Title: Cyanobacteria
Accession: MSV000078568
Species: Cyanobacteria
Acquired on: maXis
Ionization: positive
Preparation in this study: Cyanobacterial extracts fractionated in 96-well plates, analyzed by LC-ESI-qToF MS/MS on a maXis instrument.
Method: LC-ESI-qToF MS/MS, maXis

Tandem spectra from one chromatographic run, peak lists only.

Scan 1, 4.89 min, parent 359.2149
149.061 63 | 149.139 101 | 189.100 72 | 191.067 63 | 199.109 63 | 220.878 80 | 285.146 462 | 317.195 65 | 357.193 111 | 359.219 1000

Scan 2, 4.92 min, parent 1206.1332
179.069 93 | 285.146 1000 | 286.146 247 | 287.152 207 | 303.152 140 | 421.272 81 | 435.014 83 | 480.335 108 | 570.810 83 | 801.762 85

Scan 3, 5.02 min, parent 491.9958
113.956 45 | 201.083 50 | 244.892 45 | 257.151 1000 | 258.156 301 | 259.134 47 | 275.162 266 | 302.933 47 | 358.950 45 | 380.036 43

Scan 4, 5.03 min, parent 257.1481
132.046 30 | 156.069 33 | 163.059 38 | 191.034 32 | 193.012 49 | 195.080 29 | 226.108 28 | 227.115 33 | 234.118 35 | 257.151 1000

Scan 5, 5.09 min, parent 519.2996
257.152 291 | 268.878 37 | 275.169 53 | 285.146 1000 | 286.148 311 | 286.319 50 | 287.159 50 | 303.156 210 | 304.166 53 | 387.258 39

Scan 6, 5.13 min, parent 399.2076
173.109 83 | 185.106 71 | 269.152 89 | 319.126 92 | 337.126 84 | 356.184 107 | 384.223 77 | 387.718 70 | 397.131 103 | 399.213 1000

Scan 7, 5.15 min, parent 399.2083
162.974 78 | 247.049 50 | 267.135 192 | 301.152 56 | 315.152 63 | 354.181 52 | 355.135 61 | 381.207 85 | 383.229 63 | 399.212 1000

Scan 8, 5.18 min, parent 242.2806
121.097 119 | 152.082 112 | 162.975 190 | 168.824 126 | 180.985 137 | 201.173 110 | 205.096 172 | 214.109 112 | 239.937 108 | 242.284 1000

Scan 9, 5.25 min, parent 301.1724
94.967 90 | 117.072 98 | 121.994 87 | 123.129 89 | 191.150 90 | 257.147 87 | 258.152 250 | 293.970 92 | 299.164 291 | 301.176 1000

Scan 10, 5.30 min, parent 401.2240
161.107 131 | 247.058 124 | 268.136 142 | 271.137 144 | 274.144 149 | 353.172 155 | 355.140 279 | 357.252 171 | 399.213 1000 | 401.229 865

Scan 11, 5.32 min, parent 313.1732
154.947 37 | 159.118 48 | 203.104 42 | 235.127 49 | 253.089 40 | 257.902 39 | 271.125 55 | 290.917 41 | 311.169 57 | 313.176 1000

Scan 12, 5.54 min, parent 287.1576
105.072 72 | 132.099 73 | 201.155 76 | 202.126 81 | 209.118 74 | 246.065 73 | 247.155 83 | 250.931 77 | 285.143 264 | 287.161 1000

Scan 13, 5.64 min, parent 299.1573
104.958 58 | 111.022 56 | 163.041 59 | 223.277 61 | 228.864 60 | 257.152 232 | 258.153 82 | 278.021 59 | 297.182 616 | 299.161 1000

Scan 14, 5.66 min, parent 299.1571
107.085 93 | 131.090 91 | 197.020 87 | 218.085 88 | 233.196 129 | 249.734 85 | 255.154 84 | 257.151 374 | 275.154 125 | 297.184 1000

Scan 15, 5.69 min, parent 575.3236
243.204 76 | 290.184 75 | 299.162 1000 | 300.162 141 | 315.084 76 | 338.869 83 | 403.249 90 | 503.862 75 | 532.015 101 | 541.315 83

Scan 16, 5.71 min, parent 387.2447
135.118 203 | 141.962 174 | 187.085 190 | 220.092 177 | 257.168 197 | 287.167 329 | 291.188 239 | 330.386 174 | 352.401 190 | 385.234 1000

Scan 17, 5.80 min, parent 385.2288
209.170 55 | 217.120 49 | 221.103 51 | 287.163 80 | 314.151 54 | 323.190 54 | 335.179 61 | 383.220 77 | 383.266 50 | 385.234 1000

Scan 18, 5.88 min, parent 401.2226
219.094 600 | 223.099 289 | 249.105 267 | 271.164 333 | 275.165 257 | 299.162 276 | 315.154 371 | 362.917 295 | 386.255 311 | 399.217 1000

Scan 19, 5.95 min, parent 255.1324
108.033 68 | 145.018 70 | 145.100 59 | 146.099 60 | 174.146 85 | 181.120 60 | 195.915 63 | 196.099 67 | 241.011 73 | 255.135 1000

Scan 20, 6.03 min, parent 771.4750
123.074 38 | 226.953 42 | 241.082 36 | 245.113 37 | 253.146 38 | 259.137 35 | 274.134 36 | 281.108 36 | 330.828 36 | 771.481 1000

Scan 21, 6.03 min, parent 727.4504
246.114 33 | 334.207 36 | 348.217 33 | 401.231 57 | 439.212 40 | 445.255 55 | 506.021 44 | 571.219 42 | 656.502 33 | 727.458 1000

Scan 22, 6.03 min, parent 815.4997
136.084 78 | 147.005 81 | 247.171 81 | 289.134 81 | 327.153 84 | 338.111 100 | 398.197 86 | 401.231 83 | 533.117 80 | 815.505 1000

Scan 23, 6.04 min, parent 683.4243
87.861 62 | 301.145 73 | 331.172 80 | 333.202 71 | 374.210 113 | 401.228 171 | 402.231 88 | 403.244 75 | 473.956 63 | 683.434 1000

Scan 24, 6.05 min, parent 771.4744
149.092 38 | 165.100 35 | 177.116 39 | 237.081 34 | 334.858 36 | 372.923 34 | 401.223 39 | 403.257 37 | 641.706 33 | 771.485 1000

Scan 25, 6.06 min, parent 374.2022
189.089 443 | 225.158 688 | 234.999 462 | 235.066 481 | 248.730 556 | 255.230 443 | 327.682 519 | 332.212 491 | 351.075 471 | 372.218 1000

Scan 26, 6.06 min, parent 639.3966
137.054 49 | 193.092 46 | 241.076 48 | 285.161 50 | 372.212 72 | 374.212 101 | 447.031 51 | 466.142 49 | 636.935 55 | 639.406 1000

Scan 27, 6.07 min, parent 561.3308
161.057 736 | 225.047 473 | 229.118 743 | 329.170 541 | 329.212 1000 | 371.211 486 | 393.234 561 | 429.265 764 | 430.263 412 | 529.299 453

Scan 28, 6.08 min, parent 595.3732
145.059 101 | 199.098 85 | 208.988 89 | 308.079 87 | 347.134 85 | 377.209 92 | 487.467 84 | 495.524 103 | 593.322 89 | 595.380 1000

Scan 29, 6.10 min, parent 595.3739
107.085 81 | 139.004 73 | 139.027 73 | 205.912 70 | 235.127 65 | 241.070 73 | 407.485 65 | 509.277 124 | 577.334 66 | 595.381 1000

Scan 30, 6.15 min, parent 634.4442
121.064 471 | 176.894 375 | 227.229 448 | 325.233 419 | 333.203 816 | 336.138 404 | 337.292 441 | 358.216 632 | 617.423 1000 | 618.397 382

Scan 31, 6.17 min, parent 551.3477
216.062 36 | 268.091 37 | 313.112 34 | 343.181 34 | 419.205 34 | 441.217 46 | 510.005 34 | 525.320 40 | 549.301 36 | 551.354 1000

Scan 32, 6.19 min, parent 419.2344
179.068 221 | 221.113 326 | 233.111 281 | 247.129 348 | 291.117 253 | 331.150 268 | 371.183 1000 | 385.232 228 | 417.223 238 | 419.239 404

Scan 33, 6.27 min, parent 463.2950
141.022 101 | 151.006 113 | 213.123 94 | 215.097 93 | 231.119 89 | 247.099 89 | 377.189 161 | 384.227 91 | 447.494 86 | 463.302 1000

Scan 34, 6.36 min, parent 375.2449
165.090 55 | 197.123 64 | 222.095 55 | 247.125 53 | 249.106 53 | 298.935 66 | 314.166 66 | 373.225 67 | 373.256 125 | 375.249 1000

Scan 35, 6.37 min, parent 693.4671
232.061 113 | 278.153 109 | 313.190 107 | 333.208 215 | 385.236 158 | 441.452 96 | 489.072 107 | 627.712 98 | 645.069 102 | 693.476 1000

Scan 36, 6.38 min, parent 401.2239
167.069 78 | 191.100 48 | 206.094 55 | 247.093 161 | 269.150 67 | 313.138 41 | 315.157 58 | 333.206 43 | 399.217 54 | 401.230 1000

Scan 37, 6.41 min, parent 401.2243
167.070 318 | 217.098 200 | 235.133 219 | 247.097 1000 | 248.098 227 | 249.104 211 | 274.152 214 | 296.884 249 | 315.159 301 | 399.263 214

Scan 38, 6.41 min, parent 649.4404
195.094 92 | 303.162 110 | 352.194 90 | 358.177 90 | 529.813 81 | 602.703 94 | 605.095 83 | 616.971 90 | 647.542 123 | 649.447 1000

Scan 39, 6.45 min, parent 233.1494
121.101 100 | 137.135 112 | 147.114 113 | 149.105 123 | 173.131 122 | 187.151 128 | 189.130 101 | 215.143 208 | 217.160 227 | 233.153 1000

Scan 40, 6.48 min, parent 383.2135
92.035 149 | 131.151 147 | 147.131 163 | 149.100 156 | 199.109 185 | 281.169 180 | 333.209 173 | 363.257 187 | 368.222 1000 | 369.221 173

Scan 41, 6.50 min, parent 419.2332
179.065 449 | 193.082 350 | 245.114 364 | 247.130 333 | 299.156 421 | 331.147 388 | 333.168 1000 | 385.233 397 | 387.247 438 | 388.257 322

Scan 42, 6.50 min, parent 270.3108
98.023 750 | 139.121 922 | 141.067 781 | 161.051 765 | 172.085 891 | 201.094 1000 | 220.091 797 | 223.042 875 | 235.200 906 | 238.945 828

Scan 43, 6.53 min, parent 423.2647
249.140 150 | 261.153 161 | 280.158 286 | 307.191 169 | 308.195 139 | 309.203 212 | 383.218 187 | 401.239 141 | 421.251 145 | 423.269 1000

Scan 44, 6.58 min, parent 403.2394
167.071 121 | 234.118 135 | 239.160 125 | 275.124 151 | 315.154 476 | 316.155 119 | 369.242 136 | 385.238 150 | 401.230 498 | 403.244 1000

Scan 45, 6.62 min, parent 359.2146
192.111 114 | 195.098 112 | 231.136 711 | 272.174 1000 | 273.178 312 | 289.175 98 | 313.178 282 | 314.179 149 | 341.211 102 | 359.218 505

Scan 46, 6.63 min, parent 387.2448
131.008 82 | 149.029 98 | 191.111 82 | 226.132 88 | 242.153 82 | 259.965 113 | 349.217 102 | 385.233 110 | 385.291 173 | 387.250 1000

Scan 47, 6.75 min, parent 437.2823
124.094 81 | 131.085 69 | 167.065 77 | 207.142 74 | 261.115 68 | 307.182 182 | 335.212 105 | 359.231 70 | 373.223 70 | 437.285 1000

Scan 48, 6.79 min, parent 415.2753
149.095 130 | 167.067 113 | 192.115 155 | 219.097 276 | 236.193 117 | 283.158 125 | 331.154 220 | 384.375 119 | 413.262 234 | 415.281 1000

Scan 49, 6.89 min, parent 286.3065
139.091 44 | 165.075 39 | 203.183 40 | 219.116 37 | 219.174 37 | 220.937 58 | 280.035 41 | 284.299 51 | 284.331 136 | 286.311 1000

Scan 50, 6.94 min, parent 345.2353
93.070 84 | 107.083 80 | 150.138 80 | 172.119 88 | 205.157 148 | 214.106 96 | 220.142 80 | 293.148 96 | 333.105 81 | 345.239 1000

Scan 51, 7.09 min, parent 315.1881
105.074 790 | 107.086 839 | 143.078 790 | 162.134 855 | 173.137 839 | 175.151 790 | 187.156 1000 | 195.116 807 | 274.903 855 | 313.091 790

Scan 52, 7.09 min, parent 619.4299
179.100 104 | 268.020 83 | 305.168 123 | 315.190 83 | 327.189 89 | 329.053 83 | 370.253 110 | 442.941 106 | 489.230 95 | 619.436 1000

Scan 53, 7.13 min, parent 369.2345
153.073 289 | 160.113 283 | 171.040 272 | 185.052 272 | 231.161 289 | 237.127 283 | 294.693 400 | 295.182 283 | 341.255 289 | 367.223 1000

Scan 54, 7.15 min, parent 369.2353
147.080 124 | 149.090 118 | 157.086 120 | 201.100 146 | 220.804 144 | 226.129 140 | 263.158 175 | 327.219 127 | 361.255 140 | 367.224 1000

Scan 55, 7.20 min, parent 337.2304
105.068 140 | 110.034 146 | 121.060 140 | 193.117 128 | 222.158 266 | 235.135 128 | 263.162 1000 | 264.164 342 | 291.189 135 | 320.226 199

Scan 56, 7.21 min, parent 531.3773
171.129 511 | 255.142 521 | 276.165 543 | 313.222 532 | 351.232 511 | 398.269 783 | 416.851 521 | 485.209 761 | 493.351 521 | 529.339 1000

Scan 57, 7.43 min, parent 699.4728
181.084 84 | 193.085 81 | 209.112 74 | 249.104 89 | 259.131 72 | 337.235 176 | 361.233 1000 | 362.238 211 | 385.233 256 | 386.241 126

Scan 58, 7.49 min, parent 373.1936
159.118 63 | 180.122 66 | 194.094 71 | 202.095 69 | 209.106 64 | 211.114 85 | 301.177 88 | 370.410 67 | 371.256 616 | 373.197 1000

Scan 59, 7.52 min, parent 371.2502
161.140 352 | 186.082 335 | 225.044 324 | 236.120 352 | 280.165 347 | 302.148 347 | 315.116 330 | 330.179 335 | 363.187 347 | 369.238 1000

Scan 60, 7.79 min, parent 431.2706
235.130 393 | 275.158 115 | 346.242 108 | 361.239 109 | 363.244 335 | 364.250 105 | 385.231 406 | 386.246 126 | 429.313 108 | 431.276 1000
